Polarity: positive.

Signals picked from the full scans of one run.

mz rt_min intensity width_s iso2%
182.961 0.53 8.1e0 8 -
130.966 0.54 3.7e1 8 -
241.883 0.55 8.1e0 5 -
117.934 0.56 2.3e1 4 -
263.863 0.56 7.1e0 8 -
107.952 0.59 1.4e1 8 -
102.092 0.59 9.1e0 10 -
258.886 0.61 1.0e1 6 -
158.002 0.63 1.8e1 5 -
195.910 0.64 1.0e1 5 -
112.114 0.66 1.3e1 3 -
145.955 0.66 1.0e1 5 -
146.166 0.68 5.6e1 4 -
153.034 0.69 1.7e1 5 -
482.854 0.70 3.6e1 3 -
941.765 0.70 1.3e1 3 -
769.838 0.70 1.1e1 3 -
441.872 0.71 5.6e1 3 -
525.901 0.71 5.4e1 3 -
614.868 0.71 5.1e1 3 -
611.886 0.71 5.0e1 3 -
445.825 0.71 4.8e1 4 -
132.999 0.71 3.5e1 2 -
117.947 0.71 3.5e1 3 -
152.038 0.71 2.9e1 4 -
330.854 0.71 2.6e1 4 -
654.848 0.71 1.3e1 3 -
100.026 0.72 5.4e1 4 -
129.040 0.72 4.9e1 4 -
110.265 0.72 4.3e1 3 -
443.876 0.72 3.7e1 4 -
243.018 0.72 3.4e1 3 -
754.842 0.72 3.4e1 3 -
116.987 0.72 3.2e1 4 -
149.955 0.72 2.8e1 4 -
757.830 0.72 2.5e1 4 -
110.309 0.72 1.3e1 3 -
296.940 0.73 5.6e1 4 -
557.858 0.73 5.0e1 4 -
386.918 0.73 4.9e1 3 -
216.907 0.73 1.2e1 3 -
368.881 0.74 2.7e1 3 -
1452.325 0.78 5.4e1 2 -
1123.470 0.79 5.2e1 3 -
1368.359 0.79 4.9e1 2 -
854.558 0.80 4.5e1 3 -
101.071 0.85 2.3e1 2 -
482.976 0.86 2.8e1 2 -
118.087 0.87 4.7e1 3 -
203.047 0.89 3.0e1 5 -
255.104 0.92 3.3e1 3 -
677.175 0.94 3.8e1 3 -
115.040 0.94 3.7e1 4 -
128.045 0.94 3.7e1 3 -
204.086 0.94 3.1e1 3 -
852.244 0.95 4.5e1 2 -
1080.269 0.95 3.8e1 5 -
1578.987 0.96 5.3e1 4 -
1578.464 0.96 4.4e1 3 -
1080.246 0.96 3.7e1 5 -
112.050 0.96 3.7e1 4 -
867.786 0.96 3.4e1 4 -
541.630 0.96 2.6e1 5 -
558.082 0.96 5.6e1 8 -
174.078 0.96 4.8e1 2 -
514.122 0.96 4.6e1 4 -
525.665 0.96 3.7e1 6 -
381.544 0.96 3.1e1 4 -
120.065 0.96 2.1e1 6 -
275.991 0.97 5.0e1 3 -
462.179 0.97 4.6e1 7 -
385.083 0.97 3.7e1 6 -
354.100 0.97 3.7e1 5 -
673.162 0.97 2.0e1 4 -
1179.243 0.97 2.0e1 5 -
1201.226 0.98 4.9e1 4 -
106.051 0.98 3.0e1 5 -
806.176 0.98 1.5e1 5 -
1139.246 0.99 4.5e1 4 -
370.073 0.99 2.5e1 5 -
775.128 1.00 3.6e1 6 -
839.127 1.01 2.4e1 6 -
1239.188 1.01 2.2e1 6 -
509.028 1.01 1.5e1 5 -
875.067 1.01 1.4e1 5 -
860.100 1.01 2.3e1 4 -
1544.319 1.01 2.0e1 3 -
133.058 1.02 1.8e1 7 -
109.028 1.02 1.4e1 7 -
495.009 1.03 3.8e1 3 -
433.025 1.03 2.2e1 5 -
934.086 1.03 7.1e0 5 -
463.065 1.04 2.2e1 5 -
105.109 1.04 1.1e1 3 -
279.040 1.05 2.6e1 7 -
116.036 1.05 1.3e1 4 -
139.037 1.06 1.8e1 5 -
106.050 1.06 1.4e1 4 -
517.009 1.07 5.5e1 3 -
157.015 1.07 2.4e1 7 -
143.030 1.07 1.3e1 6 -
189.041 1.07 1.9e1 3 -
591.992 1.08 1.0e1 4 -
229.154 1.08 8.1e0 4 -
322.974 1.10 2.4e1 3 -
334.972 1.10 2.0e1 3 -
152.055 1.10 1.3e1 4 -
130.969 1.10 1.1e1 4 -
277.970 1.12 4.8e1 6 -
101.025 1.12 1.0e1 7 -
215.969 1.12 8.5e0 6 -
543.128 1.13 4.1e1 4 -
129.020 1.15 1.2e1 5 -
514.113 1.15 1.0e1 4 -
364.998 1.15 8.1e0 6 -
139.038 1.16 3.7e1 5 -
111.043 1.16 1.9e1 4 -
152.057 1.16 1.3e1 4 -
361.998 1.17 2.8e1 6 -
114.970 1.17 8.1e0 4 -
141.956 1.18 3.1e1 9 -
277.111 1.18 2.5e1 4 -
314.077 1.18 9.1e0 3 -
414.040 1.18 1.1e1 6 -
495.017 1.19 2.7e1 5 -
397.040 1.22 2.0e1 5 -
244.995 1.22 1.2e1 5 -
116.034 1.22 8.1e0 3 -
106.050 1.22 8.1e0 5 -
169.011 1.23 5.1e1 6 -
134.044 1.23 2.1e1 5 -
322.081 1.23 1.4e1 3 -
259.969 1.23 1.0e1 4 -
514.116 1.24 3.2e1 3 -
379.040 1.24 7.1e0 5 -
128.950 1.26 2.0e1 9 -
244.999 1.26 1.0e1 4 -
175.117 1.26 8.3e0 3 -
383.081 1.27 3.8e1 4 -
113.023 1.27 2.2e1 10 -
174.075 1.27 1.7e1 4 -
152.057 1.29 5.6e1 4 -
143.964 1.29 1.1e1 8 -
145.962 1.29 1.0e1 4 -
148.060 1.29 3.7e1 7 -
101.024 1.29 1.0e1 8 -
173.960 1.29 7.1e0 4 -
261.068 1.30 2.6e1 5 -
189.039 1.31 2.0e1 8 -
173.088 1.31 1.1e1 2 -
136.061 1.32 5.3e1 4 -
364.062 1.32 4.9e1 4 -
382.087 1.33 3.0e1 6 -
124.040 1.34 4.8e1 3 -
175.112 1.34 1.7e1 5 -
322.083 1.34 1.2e1 4 -
396.040 1.34 2.6e1 5 -
291.958 1.34 7.2e0 4 -
128.954 1.35 2.1e1 6 -
102.059 1.35 1.0e1 4 -
141.960 1.36 3.2e1 10 -
102.091 1.36 8.1e0 4 -
113.964 1.37 2.6e1 9 -
114.974 1.37 9.1e0 5 -
138.049 1.38 8.1e0 5 -
322.079 1.40 1.6e1 6 -
273.954 1.40 1.1e1 4 -
138.057 1.40 7.1e0 5 -
115.038 1.41 1.6e1 3 -
314.978 1.41 1.5e1 6 -
145.048 1.41 1.4e1 9 -
261.056 1.43 1.1e1 4 -
308.090 1.43 1.0e1 6 -
104.055 1.44 4.0e1 7 -
102.053 1.44 1.6e1 6 -
603.051 1.44 1.0e1 3 -
111.034 1.44 8.1e0 5 -
129.020 1.45 2.6e1 2 -
143.962 1.45 1.4e1 4 -
604.059 1.45 9.1e0 4 -
601.058 1.45 2.1e1 8 -
601.072 1.46 2.1e1 7 -
158.960 1.47 2.2e1 5 -
445.978 1.47 1.3e1 4 -
462.973 1.48 5.4e1 5 -
104.106 1.48 2.1e1 6 -
365.112 1.48 1.9e1 4 -
186.967 1.48 1.4e1 5 -
141.018 1.49 5.1e1 8 -
143.033 1.51 5.5e1 7 -
461.975 1.51 4.4e1 7 -
464.974 1.51 2.3e1 5 -
123.010 1.51 1.9e1 6 -
602.076 1.51 9.4e0 6 -
405.982 1.51 5.3e1 5 -
421.012 1.51 4.4e1 5 -
123.006 1.51 2.3e1 7 -
222.064 1.52 4.5e1 6 -
187.023 1.52 1.8e1 4 -
591.105 1.52 7.1e0 4 -
450.981 1.53 4.2e1 4 -
263.963 1.53 3.2e1 3 -
113.967 1.53 2.1e1 4 -
247.129 1.53 2.0e1 5 -
189.044 1.53 1.6e1 5 -
366.994 1.53 1.4e1 3 -
321.989 1.54 1.5e1 6 -
102.089 1.54 7.1e0 11 -
589.065 1.55 2.7e1 5 -
394.976 1.55 1.7e1 4 -
141.957 1.56 3.2e1 6 -
175.018 1.56 1.9e1 5 -
111.006 1.56 3.4e1 5 -
201.954 1.56 3.0e1 9 -
277.028 1.56 1.9e1 5 -
147.079 1.56 1.8e1 4 -
145.054 1.56 1.3e1 5 -
409.019 1.58 2.7e1 7 -
322.080 1.60 1.7e1 5 -
396.029 1.60 1.3e1 4 -
202.951 1.60 9.1e0 5 -
187.101 1.60 9.1e0 3 -
229.155 1.62 2.8e1 4 -
113.964 1.62 2.6e1 15 -
128.954 1.62 2.6e1 6 -
114.975 1.62 1.2e1 5 -
102.096 1.62 7.1e0 4 -
130.969 1.63 2.4e1 6 -
143.960 1.64 1.5e1 6 -
188.085 1.64 8.1e0 7 -
337.085 1.65 3.6e1 5 -
158.966 1.66 3.4e1 7 -
117.937 1.66 1.0e1 5 -
153.039 1.67 9.1e0 3 -
293.571 1.68 1.1e1 3 -
187.107 1.68 8.1e0 5 -
141.011 1.68 7.9e0 2 -
673.175 1.70 1.5e1 6 -
158.962 1.72 4.9e1 11 -
128.952 1.72 2.3e1 7 -
189.036 1.72 1.2e1 6 -
157.994 1.72 9.1e0 3 -
348.076 1.73 3.1e1 4 -
143.032 1.73 1.3e1 7 -
120.063 1.73 1.0e1 3 -
141.959 1.74 5.6e1 21 -
104.110 1.74 1.0e1 4 -
127.040 1.75 1.8e1 7 -
111.025 1.75 9.1e0 6 -
102.015 1.76 7.1e0 3 -
130.970 1.77 2.9e1 3 -
170.079 1.77 2.5e1 4 -
102.056 1.77 7.7e0 4 -
229.950 1.77 7.4e0 4 -
423.016 1.77 7.1e0 4 -
292.141 1.78 9.1e0 3 -
307.574 1.78 7.1e0 4 -
166.058 1.78 5.5e1 6 -
158.966 1.78 3.9e1 3 -
160.110 1.78 1.5e1 4 -
241.154 1.78 1.0e1 4 -
124.050 1.79 5.2e1 6 -
121.065 1.79 4.5e1 4 -
645.159 1.80 4.4e1 4 -
613.148 1.80 3.6e1 5 -
516.129 1.80 1.0e1 4 -
644.160 1.81 5.3e1 4 -
385.090 1.81 3.7e1 4 -
148.058 1.81 2.1e1 7 -
278.576 1.81 1.8e1 3 -
190.072 1.82 3.1e1 4 -
158.004 1.82 1.5e1 4 -
313.568 1.82 1.3e1 4 -
104.105 1.83 1.4e1 7 -
387.991 1.83 1.1e1 3 -
229.157 1.83 4.7e1 6 -
484.103 1.83 1.6e1 5 -
381.078 1.83 1.4e1 5 -
300.123 1.83 9.4e0 3 -
158.961 1.84 4.3e1 7 -
241.158 1.85 3.0e1 4 -
145.014 1.86 2.5e1 8 -
124.047 1.87 9.1e0 3 -
119.049 1.88 3.8e1 4 -
166.061 1.89 4.5e1 4 -
538.129 1.89 4.2e1 4 -
408.997 1.89 1.8e1 3 -
241.154 1.90 4.3e1 6 -
189.957 1.90 4.2e1 2 -
159.030 1.90 2.3e1 5 -
361.002 1.90 1.9e1 3 -
218.956 1.91 8.1e0 4 -
314.998 1.92 9.2e0 4 -
113.964 1.93 3.7e1 6 -
169.009 1.93 3.1e1 5 -
158.005 1.93 1.3e1 5 -
102.091 1.93 8.1e0 4 -
188.053 1.94 2.3e1 4 -
141.019 1.94 1.3e1 3 -
169.014 1.94 5.5e1 5 -
142.048 1.94 2.1e1 4 -
114.976 1.95 1.3e1 4 -
449.219 1.97 1.6e1 6 -
102.017 1.97 8.1e0 3 -
145.929 2.00 1.3e1 4 -
262.034 2.00 8.1e0 4 -
229.157 2.00 4.1e1 3 -
130.967 2.01 3.4e1 11 -
111.025 2.02 1.3e1 6 -
130.009 2.02 1.2e1 5 -
111.020 2.03 9.1e0 7 -
112.959 2.04 9.9e0 4 -
187.106 2.05 7.1e0 5 -
133.107 2.05 5.7e1 2 -
169.011 2.05 7.1e0 5 -
186.952 2.06 1.7e1 8 -
114.967 2.06 1.0e1 4 -
165.055 2.07 9.1e0 5 -
158.007 2.11 2.5e1 7 -
130.052 2.11 1.2e1 7 -
334.165 2.13 4.6e1 3 -
152.056 2.13 1.0e1 4 -
130.012 2.13 8.6e0 4 -
166.079 2.14 7.1e0 3 -
111.016 2.15 1.2e1 5 -
143.959 2.15 1.0e1 5 -
422.107 2.16 2.2e1 3 -
145.932 2.16 9.8e0 4 -
102.014 2.16 1.1e1 7 -
128.953 2.17 3.6e1 7 -
364.048 2.17 1.1e1 2 -
478.109 2.18 2.7e1 4 -
156.964 2.20 7.1e0 5 -
102.019 2.20 7.1e0 6 -
568.143 2.22 1.3e1 3 -
112.963 2.23 1.2e1 4 -
102.093 2.26 1.0e1 5 -
137.024 2.27 2.5e1 3 -
186.959 2.27 1.8e1 3 -
160.076 2.28 3.9e1 3 -
203.139 2.28 3.6e1 3 -
203.065 2.29 1.2e1 4 -
166.086 2.30 1.0e1 8 -
109.034 2.31 1.1e1 5 -
109.028 2.32 1.1e1 4 -
130.967 2.33 4.9e1 18 -
111.986 2.33 9.1e0 4 -
139.964 2.33 8.1e0 6 -
189.123 2.34 2.4e1 3 -
112.964 2.38 1.5e1 4 -
374.106 2.38 2.1e1 4 -
141.960 2.39 5.6e1 22 -
158.003 2.39 2.6e1 6 -
100.510 2.39 8.1e0 7 -
128.954 2.40 3.5e1 3 -
130.049 2.41 8.6e0 6 -
171.993 2.42 7.1e0 4 -
179.048 2.43 2.2e1 5 -
300.170 2.43 1.2e1 3 -
102.016 2.43 1.1e1 3 -
143.958 2.43 1.1e1 8 -
142.961 2.43 9.1e0 5 -
117.933 2.43 9.1e0 5 -
121.085 2.44 1.2e1 5 -
102.093 2.44 1.1e1 9 -
111.024 2.46 2.1e1 5 -
114.968 2.46 1.6e1 4 -
110.020 2.46 7.1e0 4 -
118.089 2.48 7.1e0 5 -
186.956 2.49 2.1e1 3 -
139.030 2.50 8.1e0 4 -
159.968 2.50 8.1e0 3 -
116.071 2.51 2.3e1 4 -
161.964 2.52 1.5e1 3 -
362.182 2.52 8.1e0 3 -
143.117 2.52 8.1e0 3 -
113.007 2.54 1.2e1 3 -
103.055 2.56 2.5e1 3 -
107.048 2.56 2.0e1 2 -
331.187 2.56 1.0e1 4 -
338.096 2.57 2.9e1 3 -
102.015 2.57 7.1e0 3 -
452.159 2.58 1.9e1 5 -
434.157 2.60 3.1e1 3 -
143.968 2.60 7.1e0 5 -
137.058 2.61 5.2e1 4 -
111.023 2.61 2.4e1 5 -
338.102 2.62 3.8e1 2 -
745.362 2.62 1.2e1 4 -
117.951 2.62 9.3e0 6 -
368.099 2.63 4.9e1 3 -
111.018 2.64 2.2e1 8 -
206.054 2.64 9.1e0 4 -
112.018 2.65 7.2e0 3 -
318.202 2.66 1.8e1 4 -
203.140 2.66 5.1e1 2 -
155.036 2.66 4.8e1 3 -
382.165 2.66 2.8e1 2 -
355.094 2.68 1.2e1 3 -
139.981 2.68 8.0e0 5 -
